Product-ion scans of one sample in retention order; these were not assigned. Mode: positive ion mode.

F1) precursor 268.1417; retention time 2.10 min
268.141 12
222.130 17
208.115 14
190.107 5
156.081 4
148.091 14
136.042 14
132.057 8
106.045 7
105.044 100
103.026 5
79.025 4

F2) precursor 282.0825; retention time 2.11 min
282.081 97
237.105 11
208.048 7
167.034 9
166.027 100
147.094 6
147.022 6
117.030 14
112.015 8
105.044 6
91.026 5
84.930 5

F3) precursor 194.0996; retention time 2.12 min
150.070 4
135.023 8
134.919 3
134.075 3
107.024 8
106.048 12
105.043 100
105.021 15
103.029 18
79.025 17
77.011 6

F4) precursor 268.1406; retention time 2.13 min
268.142 10
222.132 12
218.102 9
204.120 7
194.066 4
190.106 17
178.065 5
172.992 5
164.966 4
136.038 9
132.059 8
105.044 100
105.019 4
103.028 7
101.035 4

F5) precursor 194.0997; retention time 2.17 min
179.016 6
135.022 11
107.020 6
106.042 6
105.044 100
105.018 5
104.031 7
103.029 22
98.034 5
95.022 5
79.027 8

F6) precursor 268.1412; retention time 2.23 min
268.143 13
236.113 4
223.138 3
222.134 17
222.062 2
218.103 4
191.110 3
190.104 14
178.067 4
148.090 13
136.041 3
132.057 10
106.048 7
105.044 100
103.026 4
101.034 2
79.028 3
75.014 2

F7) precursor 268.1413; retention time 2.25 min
268.138 9
222.133 14
218.101 4
190.105 7
178.067 3
148.090 7
136.039 6
132.056 10
123.033 4
122.074 2
120.056 2
106.047 10
105.044 100
103.029 10
85.000 5
79.023 6
77.009 3
75.016 3

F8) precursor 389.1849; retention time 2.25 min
389.183 5
248.124 6
247.122 11
246.119 100
229.137 4
229.112 3
228.108 13
175.096 3
160.035 4
156.082 3
144.079 83
140.046 4
130.063 4
128.047 6
117.030 42
116.046 3
103.015 5
98.070 16

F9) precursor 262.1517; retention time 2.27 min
188.913 2
184.065 1
158.061 2
146.095 6
120.054 4
118.036 5
117.029 100
116.045 3
105.043 12
100.085 3
100.020 2
99.017 10
85.000 59
76.000 2
70.034 1

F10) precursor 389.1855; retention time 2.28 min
389.184 3
371.183 4
256.108 4
247.123 9
246.119 100
228.107 12
222.056 3
145.969 3
145.083 4
144.079 63
140.045 4
130.063 7
128.046 8
117.030 93
116.045 7
99.017 4
98.070 6
84.999 10

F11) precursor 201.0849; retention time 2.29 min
201.085 91
199.070 3
186.059 14
185.055 9
184.057 16
183.050 6
174.073 3
167.053 4
166.043 2
161.060 7
160.055 100
159.047 6
158.040 6
156.060 4
143.048 2
133.039 3
132.057 7
115.029 3

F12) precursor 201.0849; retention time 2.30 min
201.084 84
199.070 3
186.061 16
185.052 9
184.057 23
183.049 5
176.960 3
174.072 7
167.054 4
161.057 6
160.055 100
159.048 6
158.040 6
156.059 4
142.044 3
132.059 6
117.034 4
115.030 4

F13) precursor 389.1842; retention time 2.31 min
389.184 5
273.131 4
248.121 4
247.122 8
246.118 90
228.110 7
227.129 3
149.050 3
147.023 4
144.079 27
130.061 8
128.045 7
118.032 7
117.030 100
102.035 3
99.016 7
98.066 3
84.998 16

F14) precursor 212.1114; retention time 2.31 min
195.102 6
194.099 70
194.060 2
167.067 2
166.097 2
166.066 2
138.032 4
126.032 16
125.018 8
124.015 100
119.034 2
105.044 4
97.002 5
96.018 9
84.931 6
81.039 2

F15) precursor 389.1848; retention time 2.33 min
389.187 5
359.081 4
301.102 4
300.095 8
282.085 18
254.087 9
247.121 8
246.119 85
228.109 8
208.042 5
144.079 16
130.063 9
128.046 11
118.033 6
117.030 100
116.046 6
99.018 6
85.001 8

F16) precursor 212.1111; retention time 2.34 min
195.105 7
194.099 66
176.959 5
141.043 5
126.067 6
126.031 13
124.015 100
97.000 7
96.018 5

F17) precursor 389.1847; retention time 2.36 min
300.094 12
283.089 8
282.084 22
254.087 13
247.122 6
246.119 57
236.076 4
228.108 6
208.042 5
144.080 11
130.062 13
128.045 11
118.035 9
117.030 100
116.048 5
99.020 4
85.000 9
84.052 5

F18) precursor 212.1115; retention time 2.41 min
195.104 8
194.100 100
179.076 4
153.054 2
152.049 23
151.041 3
139.038 2
138.033 27
126.030 6
125.035 8
125.020 4
124.016 56
123.039 2
110.011 3
109.003 4
97.001 5
96.017 10
84.931 2

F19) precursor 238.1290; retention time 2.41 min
225.063 53
223.060 8
222.076 6
211.059 5
166.057 5
164.087 25
163.038 5
162.035 17
144.023 9
137.034 5
135.021 17
134.038 8
130.042 12
116.024 13
105.044 100
105.017 5
104.024 10
103.027 9

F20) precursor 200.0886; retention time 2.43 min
200.087 7
176.962 11
158.951 4
156.939 4
140.022 4
113.938 5
109.077 4
106.047 5
105.044 100
105.016 9
103.028 27
96.017 6
79.025 6
77.009 4

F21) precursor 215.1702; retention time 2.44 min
195.104 4
171.137 3
170.133 12
158.906 3
157.121 6
157.047 3
156.117 100
145.047 3
142.057 2
139.039 3
128.083 3
128.058 14
125.023 3
105.043 3
87.033 3
86.032 45
84.933 4

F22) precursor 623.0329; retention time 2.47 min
623.032 100
558.016 30
541.009 10
540.004 89
477.985 35
475.990 17
457.980 5
455.982 15
415.967 14
413.971 11
393.965 15
373.956 4
351.951 7
331.945 9
289.932 5

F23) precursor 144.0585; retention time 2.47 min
144.058 100
142.043 14
141.036 2
129.032 5
128.026 24
127.031 11
126.023 2
121.995 3
118.034 4
117.034 35
116.035 24
115.030 66
103.026 5
92.030 3
91.026 20
90.019 4
89.009 3
77.009 3

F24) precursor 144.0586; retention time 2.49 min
144.057 100
142.044 17
130.038 3
129.033 6
128.026 28
127.031 11
118.039 10
117.033 48
116.032 18
115.029 78
105.020 4
102.011 5
95.021 5
91.026 38
89.011 10
77.009 3

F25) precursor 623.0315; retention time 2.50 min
623.031 100
558.014 23
541.006 7
540.004 82
478.982 4
477.986 31
475.990 21
457.978 7
455.984 18
415.969 12
413.970 12
393.963 18
353.947 4
351.952 8
331.942 8
291.929 4
289.931 5

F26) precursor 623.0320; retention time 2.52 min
623.032 100
558.015 31
541.009 10
540.003 94
478.985 4
477.986 39
475.989 21
457.979 5
455.981 17
415.967 13
413.971 13
393.964 20
351.952 8
331.945 12
329.947 4
291.927 4
289.931 7
269.923 4

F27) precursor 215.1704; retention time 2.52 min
215.169 3
172.041 2
157.121 7
156.117 100
155.132 2
130.985 2
128.058 11
124.015 2
111.029 3
87.033 2
86.031 24
84.930 3
83.020 2

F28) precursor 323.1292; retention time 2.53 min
306.102 8
288.090 5
262.106 5
261.097 19
260.093 100
251.110 3
250.109 21
249.098 3
248.091 4
247.082 5
246.076 11
235.083 9
234.077 4
172.057 3
160.055 4
159.047 6
146.038 5
134.037 3

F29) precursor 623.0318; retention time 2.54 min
623.032 100
558.015 25
541.010 8
540.004 80
478.984 5
477.985 33
475.989 16
457.978 5
455.983 17
415.966 10
413.971 10
393.964 20
353.948 4
351.951 6
331.944 10
329.947 4
290.915 4
289.931 6

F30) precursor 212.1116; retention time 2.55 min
212.111 21
194.098 1
183.059 1
156.115 2
142.028 17
136.051 2
125.019 3
124.015 100
123.032 1
112.014 2
106.003 7
105.045 1
98.948 2
81.029 1

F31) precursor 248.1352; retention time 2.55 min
230.123 5
229.089 14
228.085 65
211.057 4
201.075 6
185.118 4
184.114 41
166.102 6
137.023 4
129.047 4
124.016 5
116.083 5
114.030 23
106.048 8
105.044 100
103.028 7
97.002 8
96.016 7

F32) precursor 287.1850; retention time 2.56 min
287.183 10
272.114 11
230.066 11
229.058 17
226.107 18
216.122 27
212.092 22
197.068 10
184.057 100
174.073 14
173.063 23
172.059 10
160.055 71
159.049 9
156.045 21
146.037 25
144.057 10
105.043 10

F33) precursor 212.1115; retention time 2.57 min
212.111 22
142.027 13
125.019 2
124.015 100
106.002 7
78.004 3

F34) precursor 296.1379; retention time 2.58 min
251.134 2
250.129 11
223.100 2
222.097 21
204.086 2
180.045 3
176.086 9
158.074 1
146.063 1
134.074 2
117.029 1
106.047 9
105.043 100
103.028 3
79.024 3

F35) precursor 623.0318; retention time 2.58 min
623.031 100
558.015 26
541.006 9
540.004 80
477.986 33
475.991 17
457.977 5
455.981 14
415.966 9
413.972 9
393.965 13
351.952 6
331.943 7

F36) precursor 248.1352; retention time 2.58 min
228.086 7
212.110 5
201.047 11
184.115 100
183.035 5
156.115 4
128.046 27
116.082 11
115.014 4
114.030 35
110.034 14
105.042 19
97.001 16
96.016 18
86.031 5
72.016 4
71.055 4
68.017 4

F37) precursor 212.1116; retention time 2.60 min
212.111 21
154.054 1
142.064 2
142.029 12
138.041 1
125.018 4
124.015 100
120.055 1
109.039 1
107.041 1
106.002 6
96.015 1
84.930 4
78.004 1

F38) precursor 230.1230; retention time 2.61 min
230.123 6
212.110 11
200.062 4
185.121 5
185.063 3
184.114 100
166.101 4
154.099 4
144.056 6
128.047 18
116.081 11
114.030 39
110.951 6
110.037 7
105.044 4
101.034 4
97.001 26
96.017 13

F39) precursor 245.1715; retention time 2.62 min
243.062 4
229.045 4
211.034 2
203.055 1
202.051 10
201.048 66
185.042 2
184.114 3
184.039 15
183.036 100
157.027 2
156.023 17
155.039 8
128.026 2
105.043 1
100.085 1

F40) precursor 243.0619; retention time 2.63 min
243.061 4
229.045 4
211.033 2
202.052 7
201.048 71
184.039 11
183.036 100
157.026 2
156.023 14
155.039 8
128.025 1

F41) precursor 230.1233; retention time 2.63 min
230.124 3
212.109 7
185.119 4
184.115 100
183.038 3
166.102 2
156.117 4
144.057 5
129.049 3
128.047 22
116.082 9
115.034 2
114.030 39
110.033 5
99.016 3
97.002 22
96.017 15
84.021 2

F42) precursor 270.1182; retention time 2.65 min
270.118 62
253.081 9
252.107 5
226.110 22
225.107 100
210.093 15
208.099 13
207.132 10
207.096 82
184.041 3
179.100 12
170.042 4
169.040 28
151.064 5
124.038 6
123.031 28
96.017 5
95.033 4

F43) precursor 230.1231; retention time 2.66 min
230.121 3
212.112 7
202.124 2
185.118 8
184.114 100
167.110 3
146.057 2
144.058 4
128.047 24
116.082 11
114.030 31
110.035 12
97.001 23
96.018 10
91.026 2
86.032 4
84.014 2
72.014 2

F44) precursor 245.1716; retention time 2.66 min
243.063 3
229.043 2
211.033 2
202.051 8
201.049 56
185.042 2
184.114 31
184.040 10
183.037 100
156.023 17
155.040 11
128.046 9
116.082 3
114.029 6
110.035 3
105.045 3
97.002 5
96.016 2

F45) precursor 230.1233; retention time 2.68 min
230.122 2
212.112 8
188.996 2
185.115 7
184.114 100
166.103 3
156.116 4
141.055 2
128.047 20
116.082 10
114.030 30
110.034 12
105.043 2
97.002 21
96.017 10
86.031 2
84.999 2
81.004 3

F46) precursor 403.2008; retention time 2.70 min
403.195 4
291.143 3
270.120 3
261.138 14
260.136 78
258.085 3
256.104 5
255.095 2
242.125 5
158.099 4
144.079 26
128.047 14
118.034 6
117.029 100
105.043 4
99.018 6
98.069 5
84.999 10

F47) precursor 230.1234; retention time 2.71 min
230.124 5
212.112 7
186.130 2
185.116 4
184.114 100
166.100 4
156.116 4
142.098 2
141.056 3
128.047 29
116.083 15
114.030 30
110.034 18
97.001 28
96.016 15
86.029 3
81.005 6
68.019 3

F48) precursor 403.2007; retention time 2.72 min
403.200 6
401.180 4
270.117 5
261.140 10
260.136 100
256.105 8
228.103 6
158.097 19
145.085 6
144.079 75
131.050 6
129.051 5
128.047 14
117.030 21
114.031 5
105.042 5
99.018 16
98.070 20

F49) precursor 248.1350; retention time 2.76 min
212.112 7
185.118 12
184.114 100
166.101 5
145.062 8
144.059 11
142.099 4
128.046 42
124.016 4
116.082 13
114.030 29
110.034 14
105.043 46
103.029 5
99.017 7
97.002 19
96.018 11
81.004 4

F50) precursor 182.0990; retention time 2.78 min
182.097 10
176.961 4
164.986 4
158.949 3
155.974 6
139.977 3
128.962 3
125.961 6
112.014 100
111.031 4
110.032 5
105.044 10
97.939 5
94.002 4
91.027 9
84.932 4
69.002 4

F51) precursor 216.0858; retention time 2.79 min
216.085 10
161.051 2
134.037 3
112.013 3
106.047 5
105.044 100
105.018 2
104.030 1
103.028 14
95.023 2
79.025 9
77.010 3

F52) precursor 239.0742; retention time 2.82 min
239.074 100
203.102 5
199.047 5
198.064 6
181.052 5
169.079 11
169.057 6
168.994 6
151.063 9
136.018 9
132.056 6
124.017 9
122.039 5
121.966 6
111.032 7
105.043 16
95.023 6
84.929 6

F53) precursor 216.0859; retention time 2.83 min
216.086 11
174.063 3
173.059 13
155.049 21
127.051 7
113.033 5
112.015 7
111.018 12
109.076 2
106.047 6
105.044 100
105.019 4
103.028 17
101.032 6
99.017 4
83.020 10
79.024 8
77.010 8

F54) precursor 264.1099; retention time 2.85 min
246.096 2
218.102 30
162.073 3
160.054 2
158.076 1
150.069 6
147.047 2
134.073 2
132.056 3
124.015 1
120.060 2
110.039 1
106.047 5
105.043 100
103.029 5
97.001 12
91.025 1
79.024 2

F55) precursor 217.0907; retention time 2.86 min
173.058 2
156.079 2
155.045 2
145.044 2
132.939 2
121.000 2
113.034 4
112.017 2
111.020 2
106.047 16
105.044 100
105.021 2
103.029 15
101.034 2
83.021 2
79.025 6

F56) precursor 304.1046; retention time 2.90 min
304.107 51
286.092 8
285.116 10
274.111 15
273.111 100
256.102 11
255.099 50
244.083 8
242.120 10
241.119 46
215.099 10
199.055 11
182.053 12
169.040 8
144.060 36
123.031 22
106.047 12
105.044 59

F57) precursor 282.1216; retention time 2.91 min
253.142 2
238.148 3
237.144 26
236.114 3
219.105 5
218.101 41
207.130 7
167.060 7
163.068 3
162.073 5
150.070 7
149.049 6
134.074 4
106.046 8
105.044 100
103.029 4
97.000 7
91.027 3

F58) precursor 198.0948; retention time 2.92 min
198.094 4
162.069 1
144.058 1
143.030 2
142.028 21
126.021 1
125.021 3
124.015 100
105.042 1
96.017 19
91.026 5
68.019 3

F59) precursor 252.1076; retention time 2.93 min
211.026 6
204.087 5
181.078 7
175.099 7
165.084 5
164.085 10
162.070 6
159.045 5
144.059 22
134.039 5
130.047 6
123.028 9
119.063 11
106.046 7
105.044 100
103.027 20
85.000 13
79.025 10

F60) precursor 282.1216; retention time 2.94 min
280.177 10
262.167 4
239.126 3
239.065 9
237.148 5
221.147 10
218.102 22
162.070 3
151.067 3
150.069 4
144.058 5
138.033 4
120.056 4
110.035 4
106.046 5
105.043 100
103.029 3
97.000 4

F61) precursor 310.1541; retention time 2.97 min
308.179 11
269.136 100
264.158 29
246.134 15
241.140 12
221.083 8
199.057 11
194.075 9
182.118 14
181.114 56
164.047 11
134.073 25
131.046 31
111.029 16
105.043 60
99.018 10
85.001 10
71.018 12

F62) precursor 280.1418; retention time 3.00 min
278.173 2
240.127 4
239.125 100
233.147 2
222.111 2
221.148 8
221.113 51
213.070 2
211.121 2
207.138 3
193.116 6
169.041 14
151.065 2
151.028 4
123.031 15
105.045 7
101.034 2
95.033 2

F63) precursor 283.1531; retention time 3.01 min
283.153 36
265.143 1
240.129 10
239.124 100
222.116 7
221.150 7
221.113 54
193.116 7
181.114 2
170.044 2
169.041 25
153.045 2
151.065 2
151.028 2
150.071 2
124.037 2
123.031 14
95.034 2

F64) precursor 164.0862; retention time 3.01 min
120.056 2
118.044 2
106.046 11
105.044 100
105.018 9
103.028 24
95.021 9
84.930 4
79.025 14
77.009 10

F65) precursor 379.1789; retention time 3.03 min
277.136 11
276.134 100
275.127 32
245.114 31
231.096 10
226.055 20
214.090 66
213.087 52
198.058 34
185.073 79
182.063 13
180.046 44
170.063 9
153.045 19
152.049 20
139.017 14
126.031 10
105.043 38

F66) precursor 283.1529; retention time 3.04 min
283.152 32
241.127 1
240.127 10
239.124 100
239.068 1
222.115 6
221.149 7
221.112 52
194.120 2
193.116 9
181.115 3
170.044 1
169.041 13
168.033 2
166.102 1
151.065 1
123.031 7
96.017 1

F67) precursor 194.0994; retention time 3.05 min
135.022 12
116.973 4
107.024 7
106.044 10
105.043 100
103.027 16
79.025 10

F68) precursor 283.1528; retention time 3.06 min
283.152 28
240.128 8
239.124 100
239.069 4
223.122 2
222.117 6
221.148 7
221.112 60
194.118 3
193.115 11
181.117 2
169.042 20
168.033 4
166.100 2
124.034 2
123.031 10
105.043 4
95.032 1

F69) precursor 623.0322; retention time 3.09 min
623.032 100
558.015 31
541.007 12
540.003 92
478.982 4
477.986 34
475.990 18
457.979 6
455.983 17
415.965 13
413.970 12
393.963 18
373.957 5
353.945 5
351.950 8
331.943 10
290.916 4
289.931 6

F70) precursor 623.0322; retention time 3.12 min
623.032 100
558.014 33
541.006 9
540.004 91
477.985 36
475.991 20
457.978 7
455.983 18
415.966 13
413.971 13
393.964 19
373.956 5
351.951 8
333.940 4
331.943 10
329.950 4
289.931 6
269.922 4

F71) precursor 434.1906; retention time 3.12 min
434.196 5
368.276 9
359.159 7
288.134 6
287.130 26
233.044 11
204.106 4
202.110 17
179.030 26
162.003 25
160.065 9
159.062 100
146.059 5
130.026 8
127.088 14
109.075 4
99.053 7
99.016 4

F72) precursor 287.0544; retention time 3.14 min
287.054 7
260.061 13
259.058 100
242.050 5
241.047 40
229.183 5
229.047 5
228.180 21
213.049 11
212.036 7
211.033 65
201.049 33
197.053 11
185.052 16
184.041 5
183.037 44
172.113 4
171.035 4

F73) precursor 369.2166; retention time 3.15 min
369.216 100
367.199 7
351.206 8
283.154 4
281.085 3
275.128 8
263.127 5
228.106 16
221.114 5
208.062 4
207.131 4
207.058 5
200.111 6
186.075 4
168.079 3
144.046 4
106.048 5
105.043 5

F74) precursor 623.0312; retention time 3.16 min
623.032 100
558.015 25
541.008 9
540.004 77
477.986 29
475.989 18
457.979 4
455.981 15
415.965 12
413.970 12
395.961 4
393.965 15
353.945 4
351.952 6
331.945 9
289.933 4
287.934 4

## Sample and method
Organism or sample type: Bjerkandera adusta
Mass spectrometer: impact HD
Study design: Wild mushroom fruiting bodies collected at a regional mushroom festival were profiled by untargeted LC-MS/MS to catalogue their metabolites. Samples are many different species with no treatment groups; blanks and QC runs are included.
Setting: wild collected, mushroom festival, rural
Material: mushroom fruiting body tissue
Extract: methanol
Title: Mount Pisgah Mushrooms 2019 Samples
